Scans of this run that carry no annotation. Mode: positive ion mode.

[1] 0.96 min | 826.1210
188.0707 (29.5)
189.0748 (2.0)
203.0516 (12.7)
205.0965 (15.5)
206.0997 (3.4)
622.0288 (100.0)
623.0314 (16.0)
644.0122 (3.9)

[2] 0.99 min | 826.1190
188.0708 (30.9)
189.0702 (3.2)
203.0536 (14.6)
205.0981 (18.0)
206.1008 (2.2)
621.9333 (2.3)
622.0299 (100.0)
623.0394 (13.3)
624.0256 (2.3)
644.0054 (7.0)

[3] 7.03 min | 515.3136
86.0961 (4.9)
104.1076 (30.9)
146.9821 (18.6)
176.9874 (2.0)
184.0760 (2.7)
313.2726 (19.9)
415.2216 (3.1)
459.2484 (100.0)
460.2520 (16.1)
478.3338 (3.6)
485.7846 (2.1)
486.2780 (2.1)

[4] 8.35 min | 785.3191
151.0007 (9.5)
184.0736 (100.0)
185.0773 (5.3)
257.0278 (8.7)
313.2770 (2.7)
319.2670 (2.6)
409.2547 (7.0)
410.2568 (2.1)
431.2436 (11.8)
432.2386 (2.7)
449.2532 (10.5)
450.2524 (2.1)
491.2639 (7.0)
492.2647 (2.4)
551.2808 (19.0)
552.2814 (3.5)
785.3189 (15.7)

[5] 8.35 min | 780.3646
125.0008 (3.0)
151.0006 (3.7)
184.0732 (100.0)
185.0788 (3.2)
189.0445 (3.4)
213.0403 (4.9)
239.2331 (3.3)
257.0296 (3.8)
285.0224 (4.1)
313.2717 (8.8)
355.2920 (6.3)
409.2619 (13.7)
410.2636 (5.2)
427.2749 (3.8)
431.2433 (9.0)
441.2831 (4.5)
449.2533 (8.9)
487.2859 (7.4)
491.2754 (5.5)
529.3049 (4.4)
530.3070 (4.2)
551.2833 (7.1)

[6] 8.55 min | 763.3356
123.1183 (7.1)
171.0312 (9.4)
184.0746 (100.0)
203.0573 (8.4)
213.0401 (15.3)
239.2365 (22.1)
245.0660 (6.8)
257.0319 (6.2)
267.0158 (10.1)
313.2772 (25.7)
355.2870 (23.2)
381.2660 (7.1)
399.2720 (19.2)
400.2828 (11.2)
409.2582 (39.4)
410.2594 (10.1)
441.2855 (29.6)
442.2866 (11.4)
469.2794 (14.6)
487.2906 (27.7)
488.2876 (6.2)
529.3040 (9.4)

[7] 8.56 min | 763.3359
171.0294 (13.3)
184.0741 (100.0)
185.0749 (11.2)
203.0547 (11.7)
213.0381 (13.0)
239.2354 (10.4)
267.0138 (9.9)
285.0238 (6.1)
299.0394 (4.7)
313.2746 (28.4)
355.2872 (15.8)
381.2677 (5.2)
382.2682 (5.3)
387.0583 (5.0)
399.2724 (15.2)
409.2600 (31.3)
441.2838 (17.6)
469.2778 (6.8)
487.2891 (16.5)
529.3057 (7.3)
577.5242 (4.8)
643.2999 (4.8)

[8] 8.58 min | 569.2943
313.2755 (35.8)
314.2766 (10.0)
353.2657 (5.9)
481.2769 (20.9)
509.2810 (6.1)
527.2802 (12.9)
528.2870 (7.9)
569.2929 (100.0)

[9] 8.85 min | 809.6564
150.9995 (8.3)
184.0731 (100.0)
185.0771 (6.9)
213.0421 (4.3)
257.0283 (3.2)
267.2682 (2.6)
341.3064 (9.1)
383.3159 (4.8)
437.2899 (9.4)
438.2939 (3.7)
455.3012 (2.8)
459.2689 (10.2)
469.3127 (3.4)
477.2829 (6.6)
497.3101 (3.5)
515.3271 (10.2)
516.3260 (3.0)
519.2925 (7.4)
557.3333 (10.6)
558.3319 (2.8)
579.3159 (11.3)
580.3189 (4.2)

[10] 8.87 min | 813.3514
151.0007 (25.1)
184.0735 (100.0)
185.0768 (6.8)
257.0267 (14.1)
258.0299 (2.9)
341.3061 (5.2)
342.3068 (3.5)
347.2932 (4.8)
383.3106 (6.5)
384.3201 (2.6)
437.2898 (13.2)
438.2944 (5.0)
459.2738 (27.9)
460.2776 (7.9)
477.2835 (22.2)
478.2855 (4.9)
519.2925 (16.3)
520.2993 (5.0)
557.3312 (2.5)
579.3134 (32.7)
580.3171 (12.3)
813.3519 (41.1)

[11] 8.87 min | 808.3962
151.0000 (6.0)
184.0732 (100.0)
185.0746 (4.8)
231.0482 (3.6)
257.0257 (4.7)
267.0157 (3.5)
267.2683 (3.4)
285.0233 (3.6)
341.3059 (9.2)
383.3185 (6.3)
437.2909 (17.7)
438.2907 (3.8)
455.3020 (3.6)
459.2718 (7.3)
469.3118 (4.2)
477.2841 (5.7)
497.3102 (4.7)
515.3242 (10.9)
519.2951 (6.2)
557.3328 (11.7)
558.3403 (5.3)
579.3142 (14.9)

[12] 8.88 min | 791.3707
171.0258 (2.8)
184.0733 (100.0)
185.0750 (6.4)
213.0371 (5.2)
231.0517 (3.1)
267.0102 (4.1)
267.2693 (4.5)
341.3037 (11.1)
342.3123 (2.9)
383.3142 (5.9)
384.3200 (3.0)
409.2995 (5.6)
437.2916 (21.4)
438.2920 (6.6)
469.3213 (4.7)
497.3061 (4.1)
515.3212 (12.3)
557.3297 (12.1)
558.3351 (3.2)
605.5405 (3.7)
788.6169 (6.7)
789.6187 (3.7)

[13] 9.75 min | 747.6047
184.0358 (2.7)
184.0734 (100.0)
185.0765 (6.4)
308.2953 (4.5)
310.3117 (2.5)
602.5238 (9.6)
603.5250 (27.8)
604.5337 (5.4)
605.5369 (2.3)
747.6138 (5.0)

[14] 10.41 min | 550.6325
493.9941 (5.1)
548.0467 (10.4)
550.6277 (100.0)

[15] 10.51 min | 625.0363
393.9711 (2.1)
475.9933 (2.1)
477.9898 (3.9)
540.0071 (10.3)
558.0172 (3.6)
622.0292 (100.0)
623.0319 (17.5)

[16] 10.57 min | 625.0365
475.9949 (2.1)
477.9887 (3.7)
540.0060 (10.0)
558.0166 (3.7)
622.0289 (100.0)
623.0319 (17.1)

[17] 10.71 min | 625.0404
393.9718 (2.1)
475.9934 (2.3)
477.9881 (4.0)
540.0062 (10.8)
558.0167 (3.6)
622.0289 (100.0)
623.0317 (17.7)

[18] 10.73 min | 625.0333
475.9951 (2.3)
477.9892 (3.7)
540.0063 (10.0)
558.0175 (3.7)
622.0295 (100.0)
623.0325 (17.6)

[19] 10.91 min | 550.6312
494.0064 (7.0)
548.0495 (10.1)
550.6290 (100.0)

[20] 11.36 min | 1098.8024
89.0599 (2.7)
123.1175 (3.5)
133.0894 (9.4)
161.1329 (3.1)
165.0904 (2.9)
177.1106 (6.5)
179.1440 (2.6)
195.1254 (4.8)
239.1510 (2.9)
245.2262 (10.5)
246.2291 (3.1)
263.2383 (11.4)
281.2478 (6.3)
283.1790 (2.8)
307.2034 (3.0)
307.2634 (100.0)
308.2677 (22.3)
309.2765 (6.2)
1007.6479 (7.7)
1008.6588 (5.9)
1051.6769 (3.1)
1098.8126 (44.8)

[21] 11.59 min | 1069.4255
89.0598 (9.4)
95.0847 (3.8)
109.0934 (3.8)
125.1319 (3.3)
133.0857 (13.0)
165.1278 (3.0)
177.1147 (3.1)
195.1359 (3.6)
239.1515 (4.3)
245.2266 (16.0)
263.2357 (18.2)
307.2080 (4.1)
307.2635 (100.0)
308.2666 (29.2)
309.2721 (6.7)
750.9642 (3.1)
1000.6428 (3.5)
1001.1465 (3.9)
1001.6415 (3.5)
1065.7516 (4.4)
1067.7242 (6.7)
1069.4203 (30.6)

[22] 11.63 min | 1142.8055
109.1030 (3.4)
133.0853 (14.0)
147.1163 (3.2)
151.1126 (4.2)
163.1468 (3.9)
165.0897 (2.8)
177.1117 (3.6)
195.1226 (3.4)
239.1492 (4.0)
245.2296 (13.6)
246.2324 (4.7)
263.2354 (22.0)
264.2421 (6.0)
307.2633 (100.0)
308.2659 (26.9)
309.2777 (9.8)
327.2001 (3.6)
351.2910 (4.3)
831.5379 (3.2)
875.5669 (3.0)
926.5588 (2.9)
1142.8182 (29.2)

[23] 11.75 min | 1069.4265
89.0598 (5.2)
121.1049 (3.5)
133.0890 (7.7)
149.1335 (3.2)
161.1315 (4.0)
239.1499 (5.0)
245.2259 (5.8)
263.2354 (13.7)
283.1894 (3.8)
307.2641 (100.0)
308.2649 (18.7)
309.2747 (9.5)
439.3355 (3.3)
903.5881 (3.1)
1000.6378 (6.2)
1001.1381 (3.8)
1001.6454 (3.2)
1065.7677 (3.1)
1069.4230 (44.7)

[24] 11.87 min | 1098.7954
83.0872 (2.9)
89.0611 (2.8)
95.0852 (3.2)
133.0862 (7.1)
163.1486 (3.5)
177.1136 (2.5)
239.1498 (3.8)
245.2247 (12.3)
263.2354 (18.0)
264.2430 (6.3)
281.2476 (5.0)
283.1730 (2.5)
307.2632 (100.0)
308.2650 (26.5)
309.2775 (6.0)
561.4929 (2.6)
1007.6555 (10.7)
1008.6646 (6.4)
1051.6443 (3.0)
1051.6974 (3.1)
1097.1104 (2.9)
1098.8085 (48.5)

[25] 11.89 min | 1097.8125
133.0869 (5.8)
149.1332 (2.8)
177.1109 (3.5)
195.1269 (2.9)
245.2278 (6.2)
246.2277 (3.1)
263.2383 (20.4)
264.2419 (3.2)
307.2631 (100.0)
308.2670 (16.2)
309.2804 (4.5)
583.4754 (2.5)
657.9583 (2.8)
1007.6473 (9.7)
1008.6559 (3.7)
1009.6550 (3.6)
1040.4094 (2.6)
1051.6737 (2.7)
1053.7028 (2.7)
1094.7238 (2.9)
1095.1084 (3.2)
1097.8121 (42.6)

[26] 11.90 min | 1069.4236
89.0593 (3.5)
97.1033 (3.4)
111.1171 (3.2)
133.0861 (8.4)
165.1290 (4.5)
177.1115 (5.7)
195.1251 (3.5)
239.1430 (4.6)
245.2279 (6.1)
263.2386 (15.2)
264.2447 (3.7)
283.1739 (3.0)
306.2069 (6.8)
307.2161 (3.8)
307.2629 (100.0)
308.2677 (18.9)
309.2754 (5.9)
416.3136 (2.7)
821.6089 (2.7)
1001.1483 (4.4)
1069.4312 (32.7)

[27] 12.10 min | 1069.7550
133.0863 (7.4)
165.0914 (3.6)
165.1266 (3.3)
177.1133 (4.5)
179.1441 (4.2)
239.1492 (6.4)
245.2244 (8.3)
263.2391 (15.8)
306.2197 (3.1)
307.2640 (100.0)
308.2695 (22.6)
309.2780 (8.1)
970.0038 (3.1)
1001.1396 (4.6)
1001.6412 (4.2)
1002.1487 (3.2)
1035.6956 (4.6)
1067.7771 (4.2)
1068.0818 (8.3)
1069.7628 (43.0)

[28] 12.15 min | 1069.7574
81.0704 (3.9)
121.0995 (3.5)
133.0893 (12.7)
149.1312 (3.7)
193.1559 (3.7)
195.1199 (5.4)
239.1500 (6.7)
245.2288 (7.6)
263.2361 (23.8)
264.2401 (4.5)
306.2054 (4.7)
307.2632 (100.0)
308.2660 (21.8)
309.2736 (9.9)
328.2203 (6.5)
865.6362 (3.7)
1015.0351 (3.6)
1069.7609 (53.7)

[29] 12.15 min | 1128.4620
151.1487 (3.7)
166.0916 (5.4)
177.1154 (7.0)
195.1260 (8.3)
245.2281 (9.2)
263.2367 (24.5)
264.2356 (7.3)
307.2633 (100.0)
308.2646 (27.9)
309.2736 (9.2)
745.4338 (4.0)
1126.7789 (5.9)
1128.4602 (47.0)

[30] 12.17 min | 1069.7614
121.0996 (4.1)
123.1171 (4.7)
133.0866 (5.5)
149.1339 (4.3)
165.0905 (4.1)
239.1502 (7.3)
245.2275 (11.9)
263.2368 (22.1)
264.2416 (5.2)
289.2534 (4.7)
307.2631 (100.0)
308.2657 (25.2)
309.2764 (6.8)
325.2763 (5.3)
328.2249 (5.6)
351.2877 (4.4)
545.4131 (4.1)
1000.6320 (4.1)
1001.1479 (5.7)
1067.7482 (5.0)
1068.0747 (5.4)
1069.7595 (50.3)

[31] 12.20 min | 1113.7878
89.0603 (6.7)
109.1009 (3.9)
133.0872 (6.7)
135.1176 (3.9)
177.1146 (3.8)
181.1601 (3.1)
239.1486 (7.0)
245.2261 (8.8)
263.2364 (21.6)
264.2320 (3.4)
283.1863 (3.2)
307.2635 (100.0)
308.2664 (25.9)
309.2729 (4.1)
1113.7920 (39.2)

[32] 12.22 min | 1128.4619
133.0919 (3.8)
151.0952 (3.4)
151.1479 (3.6)
165.0957 (3.4)
195.1251 (4.9)
239.1468 (6.7)
245.2273 (6.3)
263.2380 (25.7)
264.2410 (3.4)
289.2511 (4.3)
307.2643 (100.0)
308.2667 (22.1)
309.2729 (7.6)
915.1274 (5.0)
1069.4221 (3.9)
1098.2966 (3.7)
1125.7639 (4.0)
1128.4606 (53.7)

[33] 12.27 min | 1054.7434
121.1013 (3.9)
123.1161 (4.6)
133.0849 (8.8)
239.1483 (5.8)
245.2283 (6.4)
263.2349 (12.4)
283.1682 (5.4)
307.2641 (100.0)
308.2664 (21.5)
309.2763 (9.1)
351.2935 (4.8)
352.2960 (3.9)
567.3914 (5.4)
978.6258 (4.2)
986.6611 (4.1)
1050.7319 (4.4)
1052.7679 (6.4)
1053.0454 (4.3)
1054.7563 (46.0)

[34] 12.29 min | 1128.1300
123.1189 (3.5)
165.0920 (5.8)
177.1123 (7.1)
179.1819 (4.7)
239.1551 (3.4)
245.2267 (9.0)
246.2303 (4.2)
263.2329 (17.6)
307.2643 (100.0)
308.2653 (22.5)
309.2785 (4.2)
369.3031 (4.7)
1069.7478 (4.5)
1128.1260 (47.7)

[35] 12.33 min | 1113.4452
121.1045 (3.5)
133.0858 (10.9)
151.0955 (4.3)
177.1123 (6.8)
181.1588 (4.6)
195.1203 (5.9)
245.2262 (11.2)
263.2371 (16.3)
307.2639 (100.0)
308.2669 (20.7)
309.2791 (7.1)
385.2676 (3.5)
1110.3793 (3.9)
1111.7821 (6.9)
1113.4479 (50.6)

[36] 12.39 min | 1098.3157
89.0602 (4.3)
95.0873 (3.1)
133.0883 (6.4)
193.1599 (2.8)
195.1214 (4.5)
239.1436 (4.3)
245.2255 (10.4)
263.2375 (16.1)
264.2398 (5.5)
281.2434 (3.5)
283.1792 (4.1)
307.2627 (100.0)
308.2666 (22.8)
309.2743 (7.9)
310.2802 (2.9)
657.4491 (2.8)
1007.6512 (7.3)
1008.6440 (6.7)
1009.6605 (2.7)
1052.6815 (3.3)
1095.7886 (2.8)
1098.3134 (60.0)

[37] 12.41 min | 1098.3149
89.0586 (2.6)
133.0858 (6.8)
161.1317 (3.6)
175.1474 (2.9)
193.1599 (2.8)
239.1459 (3.0)
245.2261 (12.0)
263.2380 (10.3)
264.2391 (4.2)
307.2638 (100.0)
308.2685 (23.5)
309.2735 (5.7)
657.4614 (3.8)
657.9595 (5.6)
957.7092 (2.8)
958.2062 (3.4)
1007.6563 (8.5)
1008.6571 (8.7)
1051.6818 (2.6)
1053.6901 (2.4)
1096.7623 (2.8)
1098.3109 (68.1)

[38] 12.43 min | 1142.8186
133.0862 (10.6)
165.1624 (3.6)
177.1158 (5.2)
179.1384 (3.8)
195.1225 (4.4)
197.1575 (3.2)
239.1511 (8.4)
245.2294 (12.8)
263.2347 (15.8)
264.2336 (3.4)
307.2640 (100.0)
308.2660 (16.8)
309.2751 (9.7)
325.2737 (4.2)
525.2913 (3.2)
1140.7615 (3.6)
1141.2745 (4.2)
1142.8112 (51.8)

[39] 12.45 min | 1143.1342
133.0853 (11.7)
149.1316 (4.2)
195.1250 (3.9)
197.1526 (3.1)
245.2247 (6.8)
263.2346 (13.5)
264.2379 (3.7)
283.1761 (3.4)
307.2628 (100.0)
308.2680 (19.4)
309.2739 (5.6)
1051.6700 (3.9)
1139.8364 (3.9)
1140.8197 (3.0)
1141.3297 (4.3)
1143.1331 (31.2)

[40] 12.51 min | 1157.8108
89.0591 (6.1)
133.0854 (15.1)
137.1334 (4.0)
151.1513 (4.1)
166.0903 (4.3)
177.1098 (5.7)
193.1616 (4.1)
195.1220 (5.8)
239.1446 (3.8)
245.2208 (7.8)
263.2375 (16.0)
307.2065 (4.3)
307.2644 (100.0)
308.2664 (27.3)
309.2712 (8.0)
325.2736 (5.0)
413.3313 (3.9)
882.5313 (4.5)
1023.1658 (4.7)
1099.4224 (4.0)
1154.8176 (3.7)
1157.8062 (43.4)

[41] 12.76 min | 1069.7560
133.0890 (6.4)
195.1206 (4.4)
239.1538 (5.2)
245.2295 (4.5)
263.2370 (10.6)
307.2639 (100.0)
308.2589 (4.0)
309.2723 (4.5)
1000.6515 (4.3)
1001.1479 (3.3)
1067.4302 (3.8)
1067.7405 (4.2)
1068.0858 (6.8)
1069.7585 (42.0)

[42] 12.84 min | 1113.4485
123.1174 (3.5)
133.0832 (3.6)
151.0928 (3.6)
163.1486 (6.4)
165.0941 (3.4)
177.1082 (5.2)
245.2239 (13.1)
263.2377 (15.4)
281.2464 (3.8)
307.2633 (100.0)
308.2655 (24.0)
309.2755 (4.0)
328.2193 (3.8)
1113.4491 (38.7)

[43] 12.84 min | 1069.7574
133.0859 (11.6)
177.1139 (4.4)
195.1227 (7.1)
245.2236 (7.0)
263.2375 (14.0)
264.2382 (5.3)
306.2139 (7.9)
307.2645 (100.0)
308.2663 (17.2)
309.2792 (7.0)
876.5842 (4.1)
970.6840 (3.9)
1001.6396 (5.6)
1023.1556 (4.0)
1065.7391 (4.6)
1066.0762 (4.0)
1066.7374 (6.7)
1067.0645 (5.8)
1067.2130 (4.6)
1067.7417 (11.3)
1069.7610 (45.5)

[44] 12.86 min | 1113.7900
133.0852 (8.2)
165.0899 (5.0)
195.1231 (6.9)
245.2282 (13.2)
263.2328 (20.0)
307.2627 (100.0)
308.2656 (29.0)
309.2781 (11.9)
311.2962 (5.9)
1069.4138 (4.2)
1109.7664 (5.0)
1113.7839 (62.3)

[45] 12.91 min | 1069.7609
123.1167 (4.9)
133.0855 (9.5)
135.1153 (4.9)
195.1212 (6.1)
245.2287 (6.6)
263.2384 (19.7)
307.2640 (100.0)
308.2673 (23.1)
965.6328 (5.2)
1001.1509 (5.1)
1023.1667 (5.4)
1044.3820 (4.7)
1065.7361 (4.7)
1066.7339 (4.7)
1067.7404 (5.9)
1068.0736 (5.7)
1069.7555 (41.2)

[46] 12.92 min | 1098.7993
89.0611 (3.7)
97.1014 (4.7)
109.1022 (3.2)
111.1188 (3.2)
133.0882 (5.0)
151.1118 (3.6)
245.2287 (9.6)
263.2393 (14.9)
264.2432 (4.4)
281.2484 (4.4)
307.2633 (100.0)
308.2673 (25.9)
309.2834 (5.4)
1007.6451 (8.9)
1008.6561 (8.2)
1009.6469 (3.9)
1051.6578 (3.6)
1096.0898 (3.6)
1096.7727 (4.6)
1096.8192 (4.0)
1097.2937 (3.2)
1098.8051 (77.0)

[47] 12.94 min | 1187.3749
89.0607 (5.5)
133.0833 (9.0)
151.1125 (4.3)
165.1657 (5.4)
175.1524 (5.5)
195.1223 (4.5)
239.1473 (4.8)
245.2262 (11.0)
263.2387 (13.0)
264.2454 (4.7)
281.2442 (4.8)
307.2628 (100.0)
308.2641 (19.7)
309.2831 (18.9)
351.2942 (4.6)
371.2275 (4.2)
865.6412 (5.8)
1183.7787 (5.5)
1185.3479 (6.1)
1185.4816 (5.6)
1185.8480 (12.1)
1187.3726 (92.1)

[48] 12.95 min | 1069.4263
109.1001 (5.1)
121.1014 (4.4)
133.0874 (14.8)
149.1353 (5.3)
163.1520 (4.0)
195.1260 (5.6)
239.1526 (5.2)
245.2285 (9.8)
263.2345 (15.3)
264.2402 (5.6)
307.2624 (100.0)
308.2663 (19.7)
309.2750 (5.6)
351.2903 (5.1)
903.5908 (4.2)
1000.6158 (4.6)
1065.7488 (4.0)
1067.3970 (4.4)
1067.7354 (3.9)
1069.4244 (52.5)

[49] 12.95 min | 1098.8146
97.1001 (3.3)
109.1003 (3.6)
133.0840 (6.2)
135.1178 (3.7)
175.1495 (4.6)
177.1121 (4.1)
179.1807 (3.1)
245.2271 (10.1)
263.2365 (17.0)
264.2393 (5.9)
289.2547 (3.3)
307.2634 (100.0)
308.2634 (18.8)
309.2726 (6.0)
583.4738 (3.2)
958.1885 (2.9)
1007.6519 (9.9)
1008.6586 (5.5)
1051.6693 (3.8)
1096.8073 (3.8)
1097.3090 (3.5)
1098.8073 (84.6)

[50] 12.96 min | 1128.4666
89.0580 (3.7)
109.1000 (3.8)
111.1176 (3.6)
133.0858 (8.7)
177.1149 (4.2)
195.1273 (5.7)
239.1530 (5.5)
245.2265 (6.9)
263.2397 (16.5)
264.2428 (5.5)
307.2645 (100.0)
308.2700 (24.7)
309.2758 (5.6)
351.2852 (4.3)
909.6725 (3.9)
915.1345 (4.4)
1051.6718 (4.2)
1098.3162 (4.7)
1126.7932 (5.1)
1128.4601 (54.4)

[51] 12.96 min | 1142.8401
89.0559 (4.0)
133.0857 (7.0)
151.1129 (3.3)
177.1120 (3.2)
195.1276 (4.4)
245.2214 (9.7)
263.2369 (12.1)
281.2458 (3.3)
283.2643 (3.0)
307.2079 (3.8)
307.2646 (100.0)
308.2704 (15.3)
309.2776 (6.7)
525.2960 (3.6)
909.6573 (3.8)
1051.6615 (4.7)
1140.8119 (4.2)
1141.1150 (3.9)
1141.3318 (4.6)
1142.8236 (42.0)

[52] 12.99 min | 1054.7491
133.0876 (12.2)
163.1498 (5.7)
239.1502 (5.0)
245.2278 (13.7)
263.2370 (19.9)
307.2636 (100.0)
308.2667 (23.5)
309.2778 (7.5)
1050.7534 (4.9)
1052.3873 (10.4)
1052.7482 (6.3)
1052.7948 (8.8)
1054.7513 (51.2)

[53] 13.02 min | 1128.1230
123.1174 (4.6)
133.0920 (6.3)
151.0961 (3.5)
165.1283 (3.8)
195.1237 (5.1)
239.1479 (6.9)
245.2289 (6.1)
246.2288 (5.3)
263.2351 (24.5)
264.2432 (5.3)
283.1743 (6.4)
307.2643 (100.0)
308.2669 (27.6)
309.2752 (9.2)
351.2924 (6.8)
1028.7301 (4.2)
1069.4246 (7.6)
1128.1321 (56.1)

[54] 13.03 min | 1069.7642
95.0853 (3.0)
133.0874 (9.2)
149.1320 (3.0)
151.0952 (5.5)
245.2268 (5.6)
263.2401 (12.3)
306.7137 (3.3)
307.2644 (100.0)
308.2642 (19.5)
309.2813 (6.2)
351.2883 (3.1)
673.4420 (3.2)
903.5895 (4.2)
1000.6533 (4.3)
1023.1599 (4.6)
1034.7085 (3.2)
1067.4128 (3.0)
1067.7335 (6.4)
1068.0659 (5.9)
1069.7588 (52.1)

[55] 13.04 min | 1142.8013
109.1023 (3.2)
133.0858 (7.6)
144.0763 (3.1)
165.1684 (3.1)
177.1124 (5.0)
207.1774 (3.1)
239.1448 (5.0)
245.2254 (12.0)
263.2343 (15.0)
264.2401 (3.9)
307.2627 (100.0)
308.2683 (20.2)
309.2780 (8.2)
439.3424 (4.0)
717.4741 (3.3)
831.5429 (3.3)
909.6667 (3.2)
927.0657 (3.6)
1051.6611 (3.6)
1139.1322 (4.1)
1141.2509 (4.5)
1142.8064 (47.5)

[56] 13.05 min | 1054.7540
83.0846 (3.6)
133.0870 (8.2)
151.0969 (3.6)
151.1458 (3.4)
239.1505 (5.3)
245.2285 (10.4)
263.2370 (15.2)
264.2397 (3.1)
289.2505 (4.7)
307.2643 (100.0)
308.2652 (22.5)
309.2780 (7.7)
310.2863 (3.2)
311.2941 (4.2)
329.2281 (3.5)
351.2943 (3.1)
437.2320 (3.1)
585.3994 (3.6)
587.5068 (3.6)
1052.7308 (3.5)
1053.0593 (6.7)
1054.7473 (34.9)

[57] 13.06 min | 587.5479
585.4037 (2.0)
587.5493 (100.0)

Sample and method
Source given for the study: food metagenome
Mass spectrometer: maXis
Material: Bread_NS_as_to_major_flour
Food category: food_source_plant
Setting: solid material, frozen
Extract: ethanol-water (19:1)
Method: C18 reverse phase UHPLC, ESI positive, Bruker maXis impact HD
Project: GFOP - Food - Beverage - Data set 1
MassIVE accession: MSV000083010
